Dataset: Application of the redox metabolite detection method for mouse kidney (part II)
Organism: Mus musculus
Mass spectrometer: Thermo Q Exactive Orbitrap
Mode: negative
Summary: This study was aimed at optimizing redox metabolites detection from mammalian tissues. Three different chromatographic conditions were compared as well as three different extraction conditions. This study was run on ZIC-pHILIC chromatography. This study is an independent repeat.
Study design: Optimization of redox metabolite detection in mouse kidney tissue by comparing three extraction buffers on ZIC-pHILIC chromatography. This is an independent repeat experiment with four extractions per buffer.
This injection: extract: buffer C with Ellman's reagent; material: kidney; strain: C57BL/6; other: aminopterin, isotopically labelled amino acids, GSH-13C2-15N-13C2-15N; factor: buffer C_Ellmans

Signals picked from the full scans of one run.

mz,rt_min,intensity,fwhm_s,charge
329.925,17.31,1.1e5,45,-
91.022,17.34,8.8e5,12,-
117.929,17.36,7.8e5,6,-
122.968,17.41,5.6e5,31,-
89.024,17.51,4.4e5,37,-
185.155,17.51,8.8e4,433,-
115.076,17.54,5.2e5,12,-
169.087,17.54,7.6e4,12,-
99.045,17.59,7.1e4,19,-
91.040,17.59,6.5e4,51,-
90.971,17.61,4.5e5,6,-
100.986,17.69,7.8e5,16,-
96.977,17.69,1.6e5,18,-
91.022,17.71,8.4e5,31,-
160.910,17.71,7.2e4,34,-
156.908,17.79,2.0e5,40,-
154.947,17.79,1.1e5,19,-
407.903,17.79,6.7e4,24,-
90.971,17.81,5.6e5,13,-
158.909,17.81,7.5e4,37,-
96.978,17.89,1.3e5,13,-
406.903,17.91,2.5e5,195,-
143.916,17.94,7.9e4,43,-
94.993,17.96,7.9e5,4,-
115.076,17.99,5.3e5,19,-
172.970,17.99,4.5e5,180,-
328.925,18.01,5.6e5,208,-
154.960,18.01,1.8e5,148,-
90.971,18.04,5.3e5,12,-
94.993,18.06,7.5e5,7,-
122.968,18.06,5.3e5,12,-
100.986,18.09,8.0e5,16,-
96.977,18.11,1.3e5,21,-
154.947,18.11,7.9e4,81,-
250.948,18.19,5.8e5,196,-
169.087,18.31,7.7e4,18,-
94.993,18.34,8.4e5,7,-
89.024,18.34,3.9e5,43,-
100.986,18.36,8.7e5,13,-
90.971,18.39,4.7e5,28,-
354.879,18.39,1.9e5,136,-
251.947,18.39,7.4e4,66,-
332.897,18.41,1.1e5,121,-
176.942,18.44,8.1e4,60,-
414.846,18.49,7.4e4,4,-
98.025,18.51,7.4e4,61,-
94.993,18.54,8.0e5,9,-
91.022,18.54,7.4e5,16,-
120.972,18.54,3.2e5,153,-
122.968,18.56,5.7e5,30,-
94.993,18.61,8.3e5,6,-
122.968,18.63,7.5e5,13,-
254.919,18.66,3.7e5,175,-
94.993,18.68,8.5e5,4,-
94.993,18.76,7.9e5,6,-
376.861,18.78,1.5e5,93,-
94.993,18.83,8.7e5,4,-
84.009,18.88,7.5e5,132,-
460.843,18.88,6.9e4,27,-
294.912,18.91,1.4e5,64,-
143.108,18.96,8.9e5,16,-
122.968,18.96,7.9e5,6,-
276.901,18.96,1.2e5,40,-
94.993,18.98,8.8e5,12,-
194.952,18.98,2.3e5,141,-
244.906,19.01,1.4e5,51,-
151.040,19.03,2.2e5,45,-
286.922,19.03,7.0e4,28,-
246.930,19.06,1.6e5,81,1
310.878,19.06,1.2e5,26,-
288.887,19.08,7.7e4,12,-
350.870,19.10,7.8e4,29,-
144.975,19.11,2.9e5,42,-
328.879,19.11,2.3e5,39,-
262.908,19.11,2.1e5,111,-
394.851,19.11,1.3e5,26,-
352.894,19.11,9.8e4,15,-
146.966,19.13,1.8e5,27,-
234.945,19.13,1.2e5,48,-
434.843,19.16,1.4e5,14,1
355.879,19.16,1.3e5,6,-
416.842,19.16,1.0e5,13,-
482.825,19.16,7.2e4,9,-
406.881,19.16,7.2e4,10,-
364.874,19.18,1.9e5,12,-
424.853,19.18,9.3e4,3,-
250.920,19.18,8.5e4,4,-
388.865,19.18,7.7e4,10,-
169.087,19.18,6.8e4,39,-
418.866,19.18,6.5e4,15,-
311.891,19.21,1.6e5,9,-
88.004,19.21,1.5e5,219,-
96.977,19.21,1.3e5,75,-
408.855,19.21,1.0e5,6,-
371.871,19.21,9.5e4,7,-
300.917,19.21,8.4e4,21,-
336.889,19.21,7.4e4,15,-
441.846,19.21,7.1e4,9,2
456.835,19.21,6.7e4,8,-
291.895,19.23,2.1e5,16,-
438.865,19.23,1.1e5,23,-
389.871,19.23,9.0e4,9,2
409.867,19.23,8.4e4,12,1
258.909,19.23,8.2e4,7,-
303.903,19.23,8.1e4,10,-
412.886,19.23,7.7e4,18,-
338.884,19.23,7.3e4,9,-
500.815,19.25,7.5e4,12,-
397.860,19.26,1.9e5,12,-
306.922,19.26,1.6e5,17,-
417.855,19.26,1.5e5,10,-
450.842,19.26,1.5e5,12,-
391.867,19.26,7.7e4,9,-
462.849,19.26,6.9e4,12,-
137.036,19.26,6.8e4,7,-
478.858,19.28,1.0e5,25,-
344.877,19.28,1.8e5,13,-
333.899,19.28,1.0e5,13,-
682.771,19.28,9.2e4,18,-
356.885,19.28,9.0e4,12,2
403.875,19.28,7.7e4,6,-
515.831,19.28,7.4e4,13,-
185.118,19.28,6.9e4,30,-
419.867,19.30,1.1e5,19,-
384.876,19.30,7.7e4,10,-
120.972,19.31,4.2e5,67,-
372.894,19.31,2.0e5,19,-
629.786,19.31,1.3e5,10,-
735.751,19.31,9.3e4,6,-
119.050,19.31,8.5e4,48,-
523.820,19.31,8.2e4,13,2
495.835,19.31,8.1e4,6,-
470.838,19.31,8.0e4,7,-
194.082,19.31,6.8e4,6,-
376.865,19.31,6.6e4,9,-
621.798,19.31,6.6e4,7,-
609.791,19.33,1.2e5,12,-
94.993,19.33,8.4e5,15,-
556.807,19.33,1.5e5,6,-
662.772,19.33,1.1e5,16,-
452.852,19.33,8.7e4,16,-
715.755,19.33,7.4e4,10,-
113.024,19.33,7.0e4,39,-
505.834,19.35,1.1e5,33,-
472.849,19.36,8.6e4,10,-
758.757,19.36,7.4e4,6,-
145.014,19.36,7.3e4,24,-
674.781,19.36,7.2e4,7,-
386.881,19.38,1.6e5,12,-
576.803,19.38,1.1e5,16,-
135.045,19.38,7.5e4,13,-
547.828,19.38,7.4e4,6,-
928.689,19.38,7.2e4,6,-
591.804,19.38,7.2e4,4,-
697.771,19.40,6.9e4,6,-
792.246,19.41,1.2e5,7,-
739.262,19.41,1.1e5,9,-
841.720,19.41,8.1e4,9,-
375.869,19.41,6.8e4,6,-
684.781,19.43,6.7e4,16,-
89.024,19.43,4.4e5,124,-
611.801,19.43,1.5e5,6,-
439.863,19.43,1.5e5,4,-
368.884,19.43,1.4e5,12,-
239.060,19.43,1.2e5,3,-
666.783,19.43,1.1e5,31,-
644.787,19.43,9.8e4,12,-
984.178,19.43,8.3e4,7,-
399.871,19.43,7.4e4,7,-
970.687,19.46,2.1e5,27,-
314.900,19.46,1.9e5,16,-
944.027,19.46,1.4e5,9,-
366.885,19.46,1.2e5,4,-
580.313,19.46,1.0e5,10,-
947.684,19.46,9.0e4,10,-
113.061,19.46,7.8e4,22,-
613.300,19.48,1.7e5,34,-
864.723,19.48,1.5e5,31,-
560.317,19.48,1.3e5,12,2
951.193,19.48,1.0e5,7,-
410.960,19.48,8.9e4,28,-
739.762,19.48,8.0e4,6,-
983.677,19.51,4.3e5,34,-
931.194,19.51,1.2e5,28,2
503.823,19.51,1.1e5,4,-
580.814,19.51,7.6e4,15,-
223.028,19.51,6.5e4,10,-
546.824,19.53,7.7e5,45,-
897.708,19.53,5.1e5,37,-
908.706,19.53,3.8e5,34,-
368.384,19.53,2.5e5,3,-
134.986,19.53,1.8e5,54,-
825.231,19.53,1.5e5,16,-
845.228,19.53,1.1e5,9,-
145.051,19.56,1.1e5,16,-
898.210,19.56,9.5e4,31,-
91.022,19.58,8.0e5,79,-
246.942,19.58,2.6e5,29,-
633.297,19.58,1.6e5,17,-
686.280,19.58,1.4e5,38,-
134.973,19.58,9.1e4,10,-
127.076,19.58,8.8e4,10,-
648.120,19.58,7.7e4,4,-
82.975,19.58,7.4e4,7,-
373.885,19.58,7.2e4,4,-
771.748,19.61,6.6e5,36,-
950.692,19.61,3.7e5,33,-
102.990,19.61,2.1e5,36,-
979.347,19.61,2.0e5,19,-
100.989,19.61,1.4e5,18,-
719.766,19.61,1.4e5,6,-
336.901,19.61,1.2e5,6,-
99.009,19.61,1.2e5,172,-
333.898,19.61,1.1e5,4,-
246.930,19.61,6.9e4,4,-
401.370,19.63,2.5e5,32,-
838.062,19.63,2.5e5,24,-
754.087,19.63,2.3e5,15,-
129.056,19.63,1.7e5,60,-
295.907,19.63,1.6e5,34,-
652.791,19.63,1.4e5,36,-
155.108,19.63,9.5e4,15,-
115.076,19.66,6.9e5,162,-
401.871,19.66,3.9e5,21,-
895.372,19.66,3.7e5,24,-
266.929,19.66,2.5e5,37,-
453.850,19.66,2.2e5,30,-
860.385,19.66,1.3e5,9,-
629.787,19.66,1.1e5,6,-
185.155,19.66,9.3e4,6,-
614.803,19.66,7.4e4,27,-
685.778,19.68,7.8e5,39,-
96.988,19.68,7.2e5,33,-
579.811,19.68,6.2e5,21,-
683.443,19.68,1.8e5,27,-
207.953,19.68,1.5e5,33,-
113.061,19.68,1.1e5,9,-
170.028,19.68,8.7e4,9,-
185.971,19.68,8.4e4,24,-
190.955,19.68,8.2e4,6,-
116.960,19.68,7.1e4,6,-
802.739,19.71,3.0e5,18,-
123.971,19.71,2.1e5,36,-
696.774,19.71,1.4e5,22,-
633.797,19.71,1.4e5,3,-
931.027,19.71,1.1e5,16,-
344.878,19.71,1.0e5,4,-
295.405,19.71,7.8e4,24,-
515.831,19.71,7.7e4,4,-
601.800,19.71,7.5e4,4,-
277.925,19.71,7.4e4,13,-
399.871,19.71,7.2e4,6,-
951.693,19.71,7.1e4,7,-
844.727,19.73,5.3e5,39,1
791.743,19.73,5.1e5,37,-
767.418,19.73,1.8e5,33,-
845.229,19.73,1.7e5,16,2
686.781,19.73,1.2e5,31,-
792.245,19.73,1.1e5,18,-
621.798,19.73,6.8e4,7,-
223.028,19.73,6.7e4,6,-
632.795,19.76,8.1e5,39,-
877.712,19.76,4.7e5,34,-
272.921,19.76,2.3e5,6,-
484.850,19.76,1.9e5,24,-
124.972,19.76,1.9e5,31,-
719.266,19.76,1.7e5,27,-
348.888,19.76,1.5e5,3,-
772.249,19.76,1.5e5,13,-
101.981,19.76,1.4e5,39,-
311.891,19.76,1.4e5,3,-
208.954,19.76,1.4e5,19,-
262.907,19.76,1.3e5,4,-
654.789,19.76,1.2e5,6,-
664.783,19.76,1.1e5,21,-
333.899,19.76,1.1e5,15,-
100.002,19.76,1.0e5,25,-
119.050,19.76,9.7e4,7,-
141.982,19.76,9.6e4,18,-
984.178,19.76,9.1e4,9,-
508.836,19.76,7.3e4,9,-
683.777,19.78,8.4e4,32,-
200.957,19.78,3.2e5,54,-
73.029,19.78,2.9e5,373,-
873.382,19.78,2.8e5,25,-
732.095,19.78,2.1e5,16,-
873.716,19.78,1.4e5,9,-
402.873,19.78,1.2e5,30,-
142.982,19.78,9.7e4,24,-
348.388,19.81,2.4e5,24,-
789.408,19.81,2.3e5,24,-
966.016,19.81,2.3e5,28,-
526.828,19.81,1.8e5,12,-
558.818,19.81,1.2e5,10,-
356.885,19.81,9.0e4,6,-
578.815,19.81,8.6e4,4,-
332.901,19.81,8.4e4,15,-
91.040,19.81,6.7e4,45,-
739.262,19.83,1.3e5,7,-
386.881,19.83,1.3e5,9,-
417.856,19.83,1.0e5,7,-
82.975,19.83,1.0e5,7,-
758.758,19.83,9.1e4,13,-
171.066,19.83,9.1e4,12,-
224.083,19.83,8.0e4,4,-
738.760,19.86,6.9e5,39,-
860.052,19.86,2.8e5,21,-
666.282,19.86,1.7e5,34,-
894.705,19.86,1.4e5,6,-
171.960,19.86,1.2e5,15,-
878.710,19.86,1.1e5,7,-
472.849,19.86,1.1e5,4,-
296.908,19.86,8.4e4,11,-
246.930,19.86,7.4e4,15,-
144.979,19.86,6.9e4,6,-
772.748,19.86,6.8e4,10,-
885.699,19.88,1.5e5,13,-
538.820,19.88,1.2e5,3,-
507.836,19.88,1.2e5,21,-
101.981,19.88,1.2e5,21,-
958.677,19.88,1.1e5,10,-
949.352,19.88,1.0e5,6,-
384.876,19.88,9.4e4,4,-
169.087,19.88,8.7e4,15,-
800.730,19.88,8.2e4,9,-
145.014,19.88,7.5e4,9,-
601.800,19.88,6.6e4,6,-
129.019,19.91,2.1e5,45,-
99.009,19.91,1.3e5,9,-
503.823,19.91,7.6e4,9,-
808.063,19.91,7.4e4,6,-
82.975,19.91,6.9e4,9,-
673.769,19.93,2.3e5,9,-
852.714,19.93,1.5e5,10,-
291.895,19.93,1.2e5,3,-
938.680,19.93,1.2e5,7,-
905.695,19.93,1.1e5,9,-
914.026,19.93,1.0e5,6,-
153.997,19.93,6.9e4,30,-
693.765,19.95,1.9e5,12,1
779.734,19.96,2.1e5,9,-
567.802,19.96,1.4e5,9,-
799.730,19.96,1.4e5,10,-
991.664,19.96,1.1e5,10,-
640.782,19.98,2.4e5,7,1
726.751,19.98,2.2e5,12,-
946.670,19.98,2.0e5,9,-
587.798,19.98,1.8e5,7,-
832.715,19.98,1.7e5,7,-
746.747,19.98,1.7e5,12,-
674.271,19.98,8.1e4,4,-
118.927,19.98,7.7e4,10,-
107.050,19.98,6.5e4,19,-
408.855,20.00,5.1e5,10,1
628.773,20.00,4.5e5,9,-
355.873,20.00,4.0e5,12,1
375.869,20.00,3.8e5,10,1
840.705,20.00,3.0e5,10,-
734.738,20.00,2.7e5,7,-
620.786,20.00,2.5e5,10,1
562.800,20.00,2.1e5,11,1
595.786,20.00,1.9e5,4,1
681.756,20.00,1.3e5,7,-
648.769,20.00,1.2e5,7,1
860.701,20.00,1.1e5,6,-
109.041,20.00,1.0e5,6,-
787.722,20.00,8.7e4,7,-
100.989,20.00,8.3e4,6,-
966.665,20.00,8.1e4,7,-
709.739,20.00,7.8e4,6,-
807.717,20.00,7.5e4,7,-
962.643,20.03,1.5e5,7,-
575.789,20.03,1.1e5,6,-
701.753,20.03,1.0e5,7,-
656.755,20.05,1.0e5,7,1
456.835,20.05,4.5e5,11,1
522.806,20.05,3.6e5,10,1
383.856,20.05,1.9e5,7,1
856.678,20.05,1.7e5,9,-
603.772,20.05,1.5e5,3,1
750.714,20.05,1.4e5,9,-
636.759,20.05,1.2e5,6,1
689.743,20.05,1.2e5,6,-
477.811,20.05,6.7e4,6,-
350.870,20.07,7.6e5,12,1
644.746,20.07,2.0e5,9,1
611.761,20.07,8.1e4,6,-
583.776,20.07,6.6e4,7,-
538.780,20.08,2.5e5,7,-
363.860,20.08,2.5e5,8,1
872.652,20.08,1.5e5,7,-
978.617,20.08,1.1e5,6,-
697.730,20.08,1.0e5,5,1
485.798,20.08,7.0e4,6,-
580.769,20.08,6.9e4,4,-
469.824,20.08,6.8e4,7,-
652.734,20.08,6.6e4,5,1
472.809,20.10,2.8e5,9,1
578.774,20.10,1.5e5,9,-
619.748,20.10,7.0e4,6,1
